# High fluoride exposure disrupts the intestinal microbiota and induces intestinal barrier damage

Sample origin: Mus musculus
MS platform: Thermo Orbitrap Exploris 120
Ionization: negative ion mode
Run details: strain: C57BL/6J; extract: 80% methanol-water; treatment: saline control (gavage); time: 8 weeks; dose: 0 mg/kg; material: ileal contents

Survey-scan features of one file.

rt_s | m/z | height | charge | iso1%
391 | 553.1191 | 1.3e6 | 1 | 47
391 | 467.2823 | 1.2e6 | 1 | 43
391 | 438.1944 | 1.0e6 | 1 | 27
391 | 389.2454 | 8.3e5 | 1 | 24
391 | 473.3262 | 8.0e5 | 1 | 29
391 | 502.2255 | 6.7e5 | 1 | 38
391 | 451.1992 | 5.1e5 | - | -
391 | 574.2262 | 1.8e6 | 1 | 44
391 | 285.2429 | 5.7e5 | - | -
391 | 474.3006 | 3.1e6 | 1 | 36
391 | 510.2766 | 4.3e5 | - | -
392 | 597.3127 | 7.0e5 | - | -
392 | 564.3433 | 6.3e5 | 1 | 26
392 | 467.3320 | 8.7e5 | - | -
392 | 400.2850 | 8.6e5 | 1 | 36
393 | 102.9376 | 9.3e5 | - | -
393 | 414.2771 | 6.7e5 | 1 | 34
394 | 378.3004 | 3.0e6 | 1 | 26
394 | 425.1627 | 2.1e6 | 1 | 26
394 | 494.3236 | 2.0e6 | 1 | 33
394 | 478.2257 | 1.4e6 | 1 | 32
394 | 165.0189 | 5.7e5 | - | -
394 | 903.6695 | 5.6e5 | 1 | 57
394 | 363.2086 | 4.7e5 | - | -
394 | 806.5978 | 4.2e5 | 1 | 51
394 | 395.2198 | 4.1e5 | - | -
394 | 446.1312 | 1.7e6 | 1 | 35
394 | 440.3161 | 1.4e6 | 1 | 27
394 | 540.2416 | 6.9e5 | 1 | 41
394 | 738.3942 | 6.6e5 | - | -
394 | 475.1627 | 6.4e5 | 1 | 26
394 | 739.3964 | 5.1e5 | - | -
394 | 655.4721 | 3.8e5 | 1 | 56
394 | 488.0736 | 1.6e6 | 1 | 25
394 | 100.9292 | 6.3e5 | - | -
394 | 492.0674 | 4.4e5 | 1 | 36
394 | 100.9293 | 9.4e5 | - | -
394 | 585.1970 | 5.7e5 | - | -
395 | 360.2664 | 6.2e5 | 1 | 27
396 | 199.8046 | 1.4e6 | - | -
396 | 155.8653 | 7.6e5 | - | -
396 | 195.8105 | 2.4e6 | - | -
396 | 153.8683 | 1.3e6 | - | -
396 | 293.2117 | 4.7e5 | 1 | 27
397 | 550.2256 | 8.9e5 | 1 | 41
398 | 297.2430 | 1.2e6 | 1 | 22
398 | 447.3470 | 5.5e5 | 1 | 35
398 | 579.3893 | 8.9e5 | 1 | 45
399 | 201.8587 | 5.3e5 | - | -
399 | 339.2320 | 2.5e6 | 1 | 25
399 | 100.9287 | 7.3e5 | - | -
400 | 382.1442 | 4.1e5 | - | -
400 | 372.1156 | 1.9e6 | 1 | 23
400 | 102.9376 | 8.4e5 | - | -
400 | 352.2847 | 8.2e5 | 1 | 22
400 | 144.9151 | 7.2e5 | - | -
400 | 414.0579 | 6.9e5 | - | -
400 | 590.3638 | 5.6e5 | 1 | 37
400 | 494.2881 | 5.5e5 | 1 | 27
400 | 244.8482 | 5.5e5 | - | -
400 | 416.0547 | 5.0e5 | - | -
400 | 462.2772 | 2.3e6 | 1 | 24
400 | 416.3161 | 1.3e6 | 1 | 37
400 | 100.9290 | 1.2e6 | - | -
400 | 489.2962 | 6.9e5 | 1 | 37
400 | 516.2415 | 6.2e5 | 1 | 35
400 | 758.5413 | 5.9e5 | - | -
400 | 452.2933 | 5.0e5 | - | -
401 | 144.9291 | 5.9e5 | - | -
401 | 531.3139 | 4.0e5 | - | -
401 | 760.5565 | 8.3e5 | 1 | 47
401 | 144.9159 | 7.2e5 | - | -
401 | 351.1472 | 6.4e5 | - | -
401 | 628.4939 | 5.9e5 | 1 | 24
401 | 313.8357 | 4.9e5 | - | -
401 | 617.2075 | 4.3e5 | - | -
401 | 451.1625 | 7.2e5 | - | -
401 | 593.4054 | 5.7e5 | 1 | 47
401 | 720.4991 | 4.0e5 | 1 | 68
402 | 422.1312 | 2.2e6 | 1 | 37
402 | 363.2661 | 9.3e5 | 1 | 27
402 | 618.2026 | 6.8e5 | - | -
402 | 100.9070 | 5.7e5 | - | -
402 | 467.2816 | 5.0e5 | - | -
402 | 618.4654 | 4.6e5 | - | -
402 | 395.2769 | 4.4e5 | - | -
402 | 497.2929 | 4.0e5 | - | -
402 | 401.1628 | 2.6e6 | 1 | 26
402 | 464.0737 | 1.7e6 | 1 | 25
402 | 620.4813 | 1.3e6 | 1 | 45
402 | 690.3940 | 1.2e6 | 1 | 54
402 | 144.9166 | 8.5e5 | - | -
402 | 709.3966 | 5.9e5 | 1 | 58
402 | 187.0469 | 4.7e5 | - | -
402 | 468.0678 | 4.5e5 | 1 | 33
402 | 702.4398 | 1.3e6 | 1 | 59
402 | 100.9299 | 1.2e6 | - | -
402 | 102.9377 | 1.1e6 | - | -
402 | 165.0190 | 7.8e5 | - | -
402 | 716.5964 | 7.5e5 | - | -
402 | 616.2054 | 7.5e5 | - | -
402 | 138.8898 | 4.0e5 | - | -
402 | 680.4552 | 4.0e5 | - | -
402 | 766.5376 | 3.8e5 | - | -
402 | 303.2323 | 2.4e6 | 1 | 20
402 | 117.9189 | 7.1e5 | - | -
403 | 429.1941 | 2.2e6 | 1 | 33
403 | 492.2415 | 1.1e6 | 1 | 34
403 | 428.2928 | 6.6e5 | 1 | 28
403 | 529.1192 | 5.0e5 | 1 | 35
404 | 585.3423 | 1.6e6 | 1 | 41
404 | 234.8194 | 1.0e6 | - | -
405 | 236.8166 | 3.9e5 | - | -
405 | 582.3766 | 7.4e5 | - | -
405 | 591.2656 | 6.5e5 | - | -
406 | 433.2617 | 6.2e5 | 1 | 31
406 | 540.3469 | 4.5e5 | 1 | 29
407 | 407.2644 | 4.8e5 | 1 | 32
407 | 850.4974 | 6.8e5 | 1 | 55
407 | 554.3361 | 1.2e6 | 1 | 47
407 | 592.2671 | 4.2e5 | - | -
408 | 102.9376 | 1.0e6 | - | -
408 | 768.5384 | 7.4e5 | 1 | 50
408 | 402.1624 | 5.9e5 | - | -
408 | 390.9167 | 3.8e5 | - | -
408 | 429.1733 | 2.3e6 | 1 | 37
408 | 398.1311 | 2.0e6 | - | -
408 | 616.2052 | 1.2e6 | 1 | 41
408 | 341.1414 | 1.0e6 | 1 | 23
408 | 440.0732 | 9.9e5 | - | -
408 | 442.0706 | 9.1e5 | - | -
408 | 572.4809 | 8.9e5 | - | -
408 | 620.4808 | 8.9e5 | 1 | 34
408 | 716.5954 | 6.6e5 | - | -
408 | 400.1285 | 6.4e5 | - | -
408 | 985.6092 | 5.9e5 | - | -
408 | 672.4492 | 5.3e5 | - | -
408 | 680.4548 | 4.6e5 | - | -
408 | 590.4910 | 3.9e5 | - | -
408 | 576.2023 | 1.1e6 | - | -
408 | 609.2762 | 1.1e6 | 1 | 53
408 | 453.2306 | 1.0e6 | - | -
408 | 891.6945 | 5.0e5 | - | -
409 | 633.4361 | 2.6e6 | 1 | 43
409 | 99.9256 | 1.9e6 | - | -
409 | 619.4207 | 1.4e6 | - | -
409 | 655.1968 | 1.1e6 | - | -
409 | 876.6759 | 1.1e6 | 1 | 78
409 | 459.3313 | 8.3e5 | 1 | 23
409 | 490.3562 | 6.3e5 | - | -
409 | 439.3207 | 6.3e5 | - | -
409 | 392.3157 | 6.2e5 | - | -
409 | 394.2078 | 5.7e5 | - | -
409 | 112.9548 | 5.3e5 | - | -
409 | 666.4037 | 5.3e5 | - | -
409 | 347.2253 | 5.2e5 | - | -
409 | 630.5086 | 2.9e6 | 1 | 56
409 | 888.6761 | 2.7e6 | - | -
409 | 591.4623 | 2.6e6 | 1 | 51
409 | 485.3264 | 2.6e6 | 1 | 35
409 | 588.4657 | 2.3e6 | 1 | 26
409 | 642.3949 | 1.5e6 | 1 | 50
409 | 602.4815 | 1.1e6 | 1 | 53
409 | 84.9386 | 1.0e6 | - | -
409 | 413.3627 | 9.5e5 | - | -
409 | 491.3219 | 9.5e5 | - | -
409 | 232.9316 | 7.1e5 | - | -
409 | 399.1336 | 6.4e5 | - | -
409 | 712.6082 | 6.0e5 | - | -
409 | 311.2012 | 6.0e5 | - | -
409 | 563.5035 | 5.9e5 | - | -
409 | 511.3063 | 5.4e5 | - | -
409 | 863.6641 | 5.2e5 | - | -
409 | 846.5537 | 5.2e5 | 1 | 79
409 | 713.6113 | 5.2e5 | - | -
409 | 522.4965 | 4.8e5 | - | -
409 | 508.3165 | 4.5e5 | - | -
409 | 817.5006 | 2.5e6 | 1 | 55
409 | 452.2770 | 2.4e6 | 1 | 36
409 | 466.1655 | 2.3e6 | 1 | 28
409 | 194.9054 | 2.2e6 | - | -
409 | 165.0189 | 1.9e6 | - | -
409 | 566.4782 | 1.5e6 | 1 | 39
409 | 419.2558 | 1.5e6 | - | -
409 | 187.0469 | 1.4e6 | - | -
409 | 325.2378 | 1.3e6 | - | -
409 | 271.2272 | 1.1e6 | - | -
409 | 602.4458 | 1.0e6 | - | -
409 | 426.3002 | 9.6e5 | - | -
409 | 415.2245 | 9.2e5 | - | -
409 | 738.5066 | 8.1e5 | 1 | 53
409 | 187.9415 | 7.8e5 | - | -
409 | 433.2350 | 7.7e5 | - | -
409 | 402.2310 | 7.6e5 | - | -
409 | 589.4461 | 7.6e5 | 1 | 41
409 | 497.2920 | 7.4e5 | - | -
409 | 507.3126 | 7.1e5 | - | -
409 | 740.5207 | 6.4e5 | - | -
409 | 479.2782 | 6.3e5 | - | -
409 | 477.3029 | 6.2e5 | - | -
409 | 144.0412 | 5.5e5 | - | -
409 | 94.7899 | 5.3e5 | - | -
409 | 646.4256 | 5.3e5 | - | -
409 | 554.4781 | 5.1e5 | - | -
409 | 345.2092 | 4.5e5 | - | -
409 | 732.5625 | 4.5e5 | - | -
409 | 414.3005 | 4.4e5 | - | -
409 | 614.5346 | 4.3e5 | - | -
409 | 549.5241 | 4.2e5 | - | -
409 | 417.3363 | 4.1e5 | - | -
409 | 716.5207 | 4.0e5 | - | -
409 | 628.4942 | 4.0e5 | - | -
409 | 551.2817 | 4.0e5 | - | -
409 | 479.3378 | 3.9e5 | - | -
409 | 339.1989 | 3.2e6 | 1 | 32
409 | 726.6240 | 3.1e6 | 1 | 47
409 | 217.8535 | 2.9e6 | - | -
409 | 355.3214 | 2.7e6 | 1 | 36
409 | 427.3782 | 2.6e6 | 1 | 25
409 | 128.9282 | 2.2e6 | - | -
409 | 573.4517 | 2.0e6 | - | -
409 | 439.3780 | 1.8e6 | 1 | 35
409 | 297.1524 | 1.8e6 | - | -
409 | 473.2818 | 1.6e6 | - | -
409 | 483.2757 | 1.6e6 | 1 | 33
409 | 479.0827 | 1.5e6 | 1 | 33
409 | 468.3021 | 1.4e6 | - | -
409 | 463.2879 | 1.3e6 | - | -
409 | 214.8589 | 1.3e6 | - | -
409 | 230.0527 | 1.3e6 | - | -
409 | 513.2880 | 1.2e6 | - | -
409 | 714.5066 | 1.1e6 | 1 | 49
409 | 865.5010 | 1.1e6 | - | -
409 | 588.4301 | 1.0e6 | - | -
409 | 218.8519 | 1.0e6 | - | -
409 | 283.2638 | 8.8e5 | - | -
409 | 337.2047 | 8.1e5 | - | -
409 | 648.5199 | 8.0e5 | 1 | 56
409 | 628.5510 | 7.7e5 | - | -
409 | 458.2933 | 6.9e5 | - | -
409 | 409.2353 | 6.8e5 | - | -
409 | 630.4765 | 6.2e5 | - | -
409 | 620.4244 | 5.5e5 | - | -
409 | 650.5340 | 5.3e5 | - | -
409 | 446.3285 | 5.1e5 | - | -
409 | 293.1754 | 4.9e5 | - | -
409 | 653.5106 | 4.8e5 | - | -
409 | 384.2192 | 4.7e5 | - | -
409 | 195.9055 | 4.2e5 | - | -
410 | 411.3832 | 3.0e6 | 1 | 33
410 | 608.5247 | 2.5e6 | 1 | 41
410 | 479.3186 | 1.8e6 | - | -
410 | 700.6081 | 1.7e6 | 1 | 54
410 | 890.6882 | 1.1e6 | - | -
410 | 381.3365 | 7.9e5 | - | -
410 | 539.1440 | 7.8e5 | - | -
410 | 656.2001 | 5.9e5 | - | -
410 | 393.3003 | 4.7e5 | - | -
410 | 466.2844 | 4.6e5 | - | -
410 | 494.2994 | 4.2e5 | - | -
410 | 717.5277 | 4.1e5 | - | -
410 | 453.1947 | 4.1e5 | - | -
410 | 724.6076 | 4.1e5 | - | -
410 | 846.6654 | 1.3e6 | 1 | 58
410 | 635.5236 | 1.2e6 | 1 | 39
410 | 507.2720 | 9.6e5 | - | -
410 | 654.5092 | 9.4e5 | 1 | 49
410 | 642.5303 | 6.6e5 | - | -
410 | 712.6445 | 5.7e5 | - | -
410 | 83.9310 | 5.1e5 | - | -
410 | 363.2201 | 4.1e5 | - | -
410 | 557.4566 | 2.9e6 | 1 | 41
410 | 427.1597 | 7.3e5 | - | -
410 | 486.2848 | 5.3e5 | - | -
410 | 709.5976 | 5.1e5 | - | -
410 | 830.5920 | 3.8e5 | - | -
411 | 569.4777 | 1.0e6 | 1 | 58
411 | 133.9234 | 1.0e6 | - | -
411 | 821.5954 | 1.0e6 | 1 | 63
411 | 116.9336 | 8.8e5 | - | -
411 | 395.3155 | 8.8e5 | - | -
411 | 659.3959 | 5.8e5 | - | -
411 | 725.6283 | 5.5e5 | - | -
411 | 639.5556 | 5.0e5 | - | -
411 | 408.2204 | 4.0e5 | - | -
411 | 453.2140 | 2.1e6 | - | -
411 | 99.9256 | 2.0e6 | - | -
411 | 118.9325 | 1.2e6 | - | -
411 | 521.4931 | 1.1e6 | - | -
411 | 549.3416 | 7.4e5 | - | -
411 | 467.4098 | 6.6e5 | - | -
411 | 100.9598 | 6.6e5 | - | -
411 | 130.9289 | 5.5e5 | - | -
411 | 521.3298 | 4.4e5 | - | -
411 | 776.5137 | 4.4e5 | - | -
411 | 144.9687 | 4.0e5 | - | -
411 | 690.5064 | 3.9e5 | - | -
411 | 475.3421 | 2.5e6 | 1 | 38
411 | 433.3318 | 2.3e6 | 1 | 31
411 | 146.9271 | 1.8e6 | - | -
411 | 113.9260 | 1.6e6 | - | -
411 | 886.6611 | 6.1e5 | 1 | 46
411 | 493.4614 | 5.9e5 | - | -
411 | 866.5047 | 5.7e5 | 1 | 64
411 | 633.5087 | 5.2e5 | - | -
411 | 474.2852 | 4.9e5 | - | -
411 | 662.4824 | 3.9e5 | - | -
411 | 100.9293 | 1.6e6 | - | -
411 | 889.6794 | 1.3e6 | - | -
411 | 297.2429 | 5.5e5 | - | -
411 | 192.9284 | 5.2e5 | - | -
411 | 552.2409 | 4.5e5 | - | -
412 | 724.4572 | 1.7e6 | 1 | 48
412 | 100.9299 | 1.3e6 | - | -
412 | 758.5406 | 7.3e5 | 1 | 66
412 | 493.2972 | 7.0e5 | - | -
412 | 573.4839 | 1.2e6 | - | -
412 | 598.4968 | 1.1e6 | - | -
412 | 144.9163 | 9.7e5 | - | -
412 | 590.4914 | 9.1e5 | 1 | 51
412 | 620.4810 | 7.3e5 | 1 | 49
412 | 650.4989 | 6.6e5 | 1 | 39
412 | 116.9343 | 6.1e5 | - | -
412 | 467.2812 | 5.3e5 | - | -
412 | 766.5373 | 4.1e5 | - | -
412 | 657.3811 | 4.1e5 | - | -
412 | 541.4465 | 3.8e5 | - | -
412 | 427.1995 | 1.6e6 | 1 | 22
412 | 574.4971 | 9.4e5 | 1 | 45
412 | 365.2455 | 8.2e5 | - | -
412 | 702.4393 | 4.8e5 | - | -
412 | 834.6294 | 1.3e6 | 1 | 56
412 | 680.4548 | 5.9e5 | - | -
412 | 640.4697 | 4.5e5 | - | -
412 | 405.3132 | 4.0e5 | - | -
413 | 412.2881 | 2.8e6 | 1 | 28
413 | 572.4804 | 2.6e6 | - | -
413 | 469.2615 | 2.0e6 | 1 | 37
413 | 132.8676 | 9.2e5 | - | -
413 | 644.4804 | 7.8e5 | 1 | 53
413 | 716.5954 | 7.2e5 | 1 | 58
413 | 798.5537 | 4.1e5 | 1 | 67
413 | 341.1415 | 1.3e6 | 1 | 28
413 | 574.4763 | 6.3e5 | - | -
413 | 512.2133 | 1.8e6 | 1 | 29
413 | 529.1194 | 1.4e6 | 1 | 44
413 | 655.4417 | 9.9e5 | - | -
413 | 599.4996 | 6.4e5 | - | -
413 | 354.2992 | 5.4e5 | - | -
413 | 690.5797 | 5.0e5 | - | -
414 | 593.4056 | 7.1e5 | - | -
414 | 672.4501 | 6.6e5 | - | -
414 | 313.2740 | 4.7e5 | - | -
414 | 726.4389 | 4.3e5 | - | -
414 | 448.2646 | 4.2e5 | - | -
414 | 657.4567 | 3.8e5 | - | -
414 | 554.3364 | 1.1e6 | 1 | 35
414 | 458.0920 | 3.9e5 | - | -
414 | 144.9309 | 7.6e5 | - | -
414 | 756.3506 | 4.2e5 | - | -
414 | 609.2759 | 3.8e5 | - | -
415 | 799.5383 | 7.7e5 | - | -
415 | 720.3742 | 4.9e5 | - | -
415 | 396.2236 | 1.4e6 | 1 | 31
415 | 373.1974 | 1.4e6 | 1 | 17
415 | 102.9376 | 9.1e5 | - | -
415 | 703.5720 | 4.4e5 | 1 | 66
415 | 94.8092 | 7.8e5 | - | -
415 | 409.2434 | 4.5e5 | - | -
415 | 616.2049 | 3.9e5 | - | -
416 | 199.8046 | 9.0e5 | - | -
416 | 423.2589 | 5.6e5 | - | -
416 | 299.2585 | 6.5e5 | - | -
416 | 153.8682 | 8.0e5 | - | -
417 | 429.1731 | 4.8e5 | 1 | 42
417 | 234.8194 | 9.4e5 | - | -
417 | 155.8653 | 5.9e5 | - | -
418 | 200.8585 | 2.3e6 | - | -
418 | 197.8075 | 1.6e6 | - | -
418 | 195.8105 | 1.3e6 | - | -
418 | 244.8482 | 6.6e5 | - | -
418 | 433.2626 | 4.3e5 | - | -
419 | 591.2657 | 4.4e5 | - | -
420 | 455.1890 | 5.6e5 | 1 | 30
420 | 574.4975 | 7.3e5 | 1 | 38
420 | 409.2042 | 2.7e6 | 1 | 29
420 | 144.9170 | 7.1e5 | - | -
420 | 595.4939 | 4.9e5 | 1 | 26
421 | 455.2458 | 3.0e6 | 1 | 34
421 | 572.4806 | 2.0e6 | 1 | 35
421 | 132.9000 | 1.7e6 | - | -
421 | 100.9295 | 1.0e6 | - | -
421 | 100.9290 | 9.1e5 | - | -
421 | 469.2617 | 5.3e5 | 1 | 41
421 | 391.2974 | 4.9e5 | - | -
421 | 391.2611 | 3.9e5 | - | -
421 | 654.4392 | 1.7e6 | - | -
421 | 102.9376 | 7.8e5 | - | -
421 | 555.1352 | 6.2e5 | 1 | 49
421 | 84.9385 | 5.0e5 | - | -
